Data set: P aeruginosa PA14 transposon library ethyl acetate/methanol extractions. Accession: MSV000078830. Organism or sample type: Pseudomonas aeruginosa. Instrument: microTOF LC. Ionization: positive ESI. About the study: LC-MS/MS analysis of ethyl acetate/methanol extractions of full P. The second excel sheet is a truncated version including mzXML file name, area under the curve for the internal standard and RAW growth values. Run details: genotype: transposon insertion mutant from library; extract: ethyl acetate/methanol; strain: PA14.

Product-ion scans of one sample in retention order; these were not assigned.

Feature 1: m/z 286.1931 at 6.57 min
| 105.052 | 10.7 |
| 146.065 | 20.6 |
| 147.065 | 13.0 |
| 158.064 | 10.3 |
| 174.053 | 17.4 |
| 175.065 | 46.6 |
| 182.063 | 7.1 |
| 186.054 | 100.0 |
| 188.068 | 8.9 |
| 189.069 | 11.9 |
| 201.077 | 6.9 |
| 202.093 | 9.6 |
| 216.107 | 7.3 |
| 284.293 | 14.2 |

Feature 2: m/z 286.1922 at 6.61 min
| 146.062 | 26.5 |
| 158.057 | 16.3 |
| 159.084 | 8.7 |
| 161.060 | 9.0 |
| 162.072 | 9.9 |
| 174.060 | 13.8 |
| 175.065 | 40.3 |
| 176.071 | 13.2 |
| 183.045 | 8.2 |
| 186.054 | 100.0 |
| 188.072 | 60.6 |
| 189.078 | 12.4 |
| 198.088 | 29.3 |
| 202.089 | 22.0 |

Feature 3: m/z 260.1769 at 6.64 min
| 118.066 | 10.4 |
| 130.060 | 11.7 |
| 146.057 | 8.4 |
| 147.068 | 31.1 |
| 175.065 | 100.0 |
| 186.057 | 7.7 |
| 188.071 | 9.4 |
| 189.083 | 16.7 |
| 202.081 | 8.7 |
| 244.133 | 15.4 |
| 247.120 | 12.4 |
| 258.159 | 10.0 |

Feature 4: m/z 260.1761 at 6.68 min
| 130.074 | 9.6 |
| 146.065 | 20.6 |
| 147.069 | 30.3 |
| 158.096 | 14.5 |
| 160.074 | 8.3 |
| 172.064 | 11.4 |
| 175.063 | 100.0 |
| 176.058 | 10.5 |
| 186.056 | 21.9 |
| 188.068 | 32.0 |
| 201.076 | 10.1 |
| 202.090 | 14.5 |
| 212.133 | 13.6 |
| 216.087 | 10.5 |

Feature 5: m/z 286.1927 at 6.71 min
| 146.059 | 13.3 |
| 147.062 | 10.5 |
| 160.082 | 7.6 |
| 162.056 | 8.1 |
| 174.060 | 21.3 |
| 175.065 | 59.3 |
| 186.057 | 100.0 |
| 187.059 | 21.6 |
| 188.072 | 27.9 |
| 199.094 | 6.1 |
| 200.076 | 8.5 |
| 202.087 | 8.1 |
| 214.088 | 10.2 |
| 284.314 | 8.1 |

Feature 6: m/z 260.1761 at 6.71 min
| 130.067 | 12.2 |
| 142.072 | 14.5 |
| 146.057 | 40.7 |
| 147.072 | 40.1 |
| 159.070 | 41.9 |
| 162.056 | 17.4 |
| 168.108 | 22.1 |
| 175.065 | 100.0 |
| 176.065 | 23.8 |
| 183.071 | 14.0 |
| 186.058 | 35.5 |
| 258.183 | 12.2 |

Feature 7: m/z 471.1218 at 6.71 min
| 116.052 | 21.9 |
| 154.892 | 7.3 |
| 172.117 | 100.0 |
| 180.107 | 8.7 |
| 190.043 | 8.4 |
| 194.125 | 6.7 |
| 229.173 | 6.2 |
| 270.011 | 10.4 |
| 286.026 | 7.3 |
| 311.300 | 23.0 |
| 328.327 | 10.4 |
| 368.353 | 26.3 |
| 369.355 | 14.3 |
| 468.444 | 15.7 |

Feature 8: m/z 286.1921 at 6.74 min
| 146.058 | 15.0 |
| 147.069 | 9.9 |
| 159.072 | 6.8 |
| 174.057 | 15.0 |
| 175.065 | 64.8 |
| 185.086 | 7.8 |
| 186.057 | 100.0 |
| 187.064 | 14.4 |
| 188.069 | 19.8 |
| 198.097 | 8.6 |
| 200.066 | 11.1 |
| 203.089 | 8.4 |
| 215.087 | 7.4 |
| 284.293 | 7.8 |

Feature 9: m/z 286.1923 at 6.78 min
| 116.114 | 5.7 |
| 146.062 | 17.0 |
| 147.068 | 10.4 |
| 156.076 | 5.2 |
| 174.055 | 6.7 |
| 175.061 | 69.8 |
| 186.054 | 100.0 |
| 187.064 | 8.5 |
| 188.069 | 18.9 |
| 189.078 | 9.6 |
| 201.077 | 17.1 |
| 202.083 | 5.9 |
| 245.141 | 4.7 |
| 258.153 | 4.9 |

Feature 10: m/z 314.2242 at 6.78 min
| 146.061 | 16.0 |
| 162.000 | 15.0 |
| 175.064 | 100.0 |
| 186.055 | 27.5 |
| 188.062 | 26.5 |
| 202.093 | 16.0 |
| 216.107 | 13.5 |
| 228.103 | 12.0 |
| 231.049 | 14.5 |
| 243.169 | 12.5 |
| 287.191 | 18.0 |
| 296.336 | 18.0 |
| 312.188 | 17.5 |
| 312.361 | 22.0 |

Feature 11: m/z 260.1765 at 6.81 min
| 103.056 | 11.7 |
| 107.054 | 16.6 |
| 119.072 | 9.3 |
| 130.068 | 8.1 |
| 144.039 | 13.0 |
| 146.066 | 9.3 |
| 147.061 | 8.5 |
| 160.070 | 17.4 |
| 172.081 | 12.5 |
| 175.065 | 100.0 |
| 176.067 | 17.8 |
| 179.057 | 18.2 |
| 200.111 | 9.7 |
| 258.142 | 13.0 |

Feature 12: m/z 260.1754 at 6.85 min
| 93.056 | 11.3 |
| 146.061 | 24.4 |
| 147.064 | 11.6 |
| 159.077 | 18.9 |
| 162.048 | 9.0 |
| 173.081 | 9.0 |
| 175.063 | 100.0 |
| 176.069 | 18.9 |
| 186.056 | 22.1 |
| 187.064 | 9.3 |
| 188.067 | 14.3 |
| 189.076 | 21.5 |
| 198.092 | 9.0 |
| 258.157 | 9.3 |

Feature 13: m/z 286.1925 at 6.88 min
| 81.068 | 4.7 |
| 146.059 | 22.6 |
| 147.069 | 14.5 |
| 159.069 | 12.6 |
| 162.056 | 5.0 |
| 174.059 | 17.0 |
| 175.065 | 89.4 |
| 186.056 | 100.0 |
| 188.069 | 32.8 |
| 189.081 | 5.9 |
| 198.087 | 13.0 |
| 200.067 | 11.7 |
| 202.083 | 13.9 |
| 214.085 | 5.1 |

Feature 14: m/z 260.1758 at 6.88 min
| 130.067 | 6.3 |
| 146.061 | 21.3 |
| 147.071 | 11.6 |
| 160.074 | 8.5 |
| 173.111 | 6.3 |
| 174.051 | 10.3 |
| 175.063 | 100.0 |
| 176.071 | 11.3 |
| 186.056 | 5.3 |
| 188.074 | 17.2 |
| 189.078 | 15.0 |
| 202.081 | 19.1 |
| 258.149 | 21.0 |

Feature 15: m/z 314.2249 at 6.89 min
| 146.057 | 28.0 |
| 172.064 | 30.8 |
| 175.064 | 100.0 |
| 178.043 | 33.6 |
| 188.067 | 36.4 |
| 198.087 | 33.6 |
| 214.125 | 20.6 |
| 226.086 | 26.2 |
| 232.057 | 25.2 |
| 254.123 | 29.9 |
| 265.018 | 35.5 |
| 267.097 | 32.7 |
| 294.222 | 25.2 |
| 312.349 | 28.0 |

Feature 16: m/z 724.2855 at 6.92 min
| 333.033 | 6.0 |
| 349.064 | 4.2 |
| 381.071 | 3.1 |
| 403.117 | 3.7 |
| 415.109 | 6.6 |
| 606.292 | 4.2 |
| 667.197 | 9.7 |
| 668.196 | 3.5 |
| 669.193 | 4.3 |
| 683.230 | 100.0 |
| 684.237 | 23.0 |
| 685.230 | 41.4 |
| 686.240 | 7.9 |

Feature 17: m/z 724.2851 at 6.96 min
| 349.077 | 5.5 |
| 359.047 | 6.5 |
| 415.118 | 6.2 |
| 433.129 | 6.6 |
| 549.217 | 5.0 |
| 627.159 | 17.2 |
| 667.203 | 24.7 |
| 668.213 | 8.2 |
| 669.194 | 11.2 |
| 683.228 | 100.0 |
| 684.241 | 30.8 |
| 685.231 | 36.2 |
| 686.239 | 17.1 |
| 722.368 | 7.2 |

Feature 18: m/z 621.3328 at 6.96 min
| 175.018 | 43.2 |
| 213.167 | 20.3 |
| 215.148 | 53.5 |
| 223.055 | 100.0 |
| 224.059 | 39.1 |
| 241.059 | 36.9 |
| 271.212 | 34.0 |
| 279.118 | 80.4 |
| 335.181 | 25.5 |
| 453.118 | 84.5 |
| 454.120 | 24.4 |
| 509.187 | 93.4 |
| 510.182 | 20.7 |
| 566.251 | 24.7 |

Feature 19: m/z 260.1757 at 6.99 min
| 146.061 | 31.7 |
| 147.068 | 22.3 |
| 148.080 | 8.3 |
| 158.908 | 7.2 |
| 159.077 | 11.7 |
| 175.062 | 100.0 |
| 176.067 | 16.6 |
| 186.063 | 9.8 |
| 187.066 | 12.1 |
| 188.072 | 11.7 |
| 189.079 | 16.2 |
| 212.107 | 9.1 |
| 258.151 | 12.1 |

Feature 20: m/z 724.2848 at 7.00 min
| 319.148 | 3.9 |
| 333.036 | 6.5 |
| 359.052 | 4.4 |
| 361.043 | 4.1 |
| 381.050 | 5.4 |
| 415.108 | 6.9 |
| 433.112 | 3.7 |
| 667.207 | 20.4 |
| 668.208 | 5.0 |
| 669.208 | 5.7 |
| 683.234 | 100.0 |
| 684.240 | 29.8 |
| 685.233 | 34.3 |
| 686.230 | 14.1 |

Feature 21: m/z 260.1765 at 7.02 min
| 130.071 | 6.1 |
| 144.047 | 6.7 |
| 147.062 | 8.3 |
| 156.084 | 5.8 |
| 159.065 | 14.8 |
| 169.043 | 4.9 |
| 175.064 | 100.0 |
| 176.068 | 22.0 |
| 186.062 | 17.6 |
| 188.076 | 20.0 |
| 189.075 | 6.1 |
| 216.173 | 5.2 |
| 229.039 | 6.3 |
| 258.145 | 6.7 |

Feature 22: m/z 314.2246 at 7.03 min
| 102.094 | 33.3 |
| 146.056 | 26.7 |
| 158.057 | 31.4 |
| 159.068 | 49.5 |
| 174.061 | 35.3 |
| 175.062 | 95.3 |
| 177.067 | 40.0 |
| 184.073 | 32.4 |
| 186.055 | 100.0 |
| 188.072 | 58.1 |
| 199.071 | 46.7 |
| 202.082 | 33.3 |
| 226.087 | 26.7 |
| 312.210 | 36.2 |

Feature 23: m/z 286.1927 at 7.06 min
| 130.074 | 7.9 |
| 146.060 | 24.0 |
| 147.075 | 7.2 |
| 159.092 | 5.6 |
| 172.073 | 5.0 |
| 174.055 | 7.9 |
| 175.065 | 79.6 |
| 176.071 | 12.9 |
| 186.056 | 100.0 |
| 187.059 | 5.0 |
| 188.073 | 34.1 |
| 189.078 | 5.5 |
| 200.071 | 12.2 |
| 202.091 | 14.6 |

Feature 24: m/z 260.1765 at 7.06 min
| 123.063 | 8.5 |
| 130.067 | 14.4 |
| 144.077 | 7.3 |
| 146.060 | 7.3 |
| 147.067 | 16.3 |
| 159.070 | 18.5 |
| 160.074 | 7.8 |
| 162.075 | 8.3 |
| 174.052 | 9.5 |
| 175.065 | 100.0 |
| 183.071 | 7.3 |
| 186.055 | 16.8 |
| 188.069 | 12.2 |
| 258.149 | 17.0 |

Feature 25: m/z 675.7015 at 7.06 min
| 128.105 | 6.6 |
| 149.134 | 6.5 |
| 156.137 | 7.0 |
| 184.163 | 5.9 |
| 198.186 | 5.1 |
| 223.209 | 7.8 |
| 226.216 | 6.8 |
| 268.268 | 7.6 |
| 282.281 | 5.5 |
| 303.302 | 16.4 |
| 321.315 | 37.1 |
| 338.342 | 100.0 |
| 339.344 | 20.0 |
| 340.343 | 7.2 |

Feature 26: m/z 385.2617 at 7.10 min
| 102.009 | 9.2 |
| 118.977 | 11.1 |
| 160.997 | 47.4 |
| 162.986 | 10.0 |
| 184.887 | 3.7 |
| 231.098 | 3.4 |
| 273.124 | 100.0 |
| 274.117 | 13.0 |
| 275.116 | 9.2 |
| 276.132 | 3.6 |
| 286.187 | 3.6 |
| 288.186 | 3.4 |
| 341.191 | 4.6 |
| 382.282 | 3.3 |

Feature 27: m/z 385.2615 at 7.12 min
| 102.012 | 21.6 |
| 118.972 | 11.1 |
| 160.996 | 77.0 |
| 162.989 | 3.1 |
| 273.123 | 100.0 |
| 274.122 | 15.5 |
| 275.128 | 5.1 |

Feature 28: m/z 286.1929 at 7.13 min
| 118.066 | 10.6 |
| 130.068 | 11.9 |
| 146.060 | 14.1 |
| 147.071 | 17.7 |
| 174.064 | 7.8 |
| 175.064 | 85.1 |
| 176.070 | 20.8 |
| 186.056 | 100.0 |
| 187.062 | 11.9 |
| 188.070 | 34.1 |
| 189.079 | 21.3 |
| 200.069 | 9.3 |
| 201.077 | 10.4 |
| 202.083 | 12.1 |

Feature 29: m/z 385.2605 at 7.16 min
| 102.012 | 20.8 |
| 118.975 | 7.4 |
| 160.996 | 63.4 |
| 162.000 | 7.0 |
| 162.994 | 7.7 |
| 231.095 | 4.9 |
| 233.088 | 3.2 |
| 239.072 | 3.8 |
| 273.122 | 100.0 |
| 274.129 | 15.3 |
| 275.117 | 8.3 |
| 382.274 | 3.8 |

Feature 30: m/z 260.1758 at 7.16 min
| 130.061 | 10.9 |
| 146.060 | 15.3 |
| 147.067 | 11.3 |
| 159.076 | 8.1 |
| 162.049 | 8.1 |
| 174.061 | 7.6 |
| 175.065 | 100.0 |
| 176.068 | 30.8 |
| 186.061 | 33.1 |
| 187.060 | 17.1 |
| 189.072 | 9.5 |
| 200.112 | 8.1 |
| 202.085 | 11.1 |
| 258.144 | 14.8 |
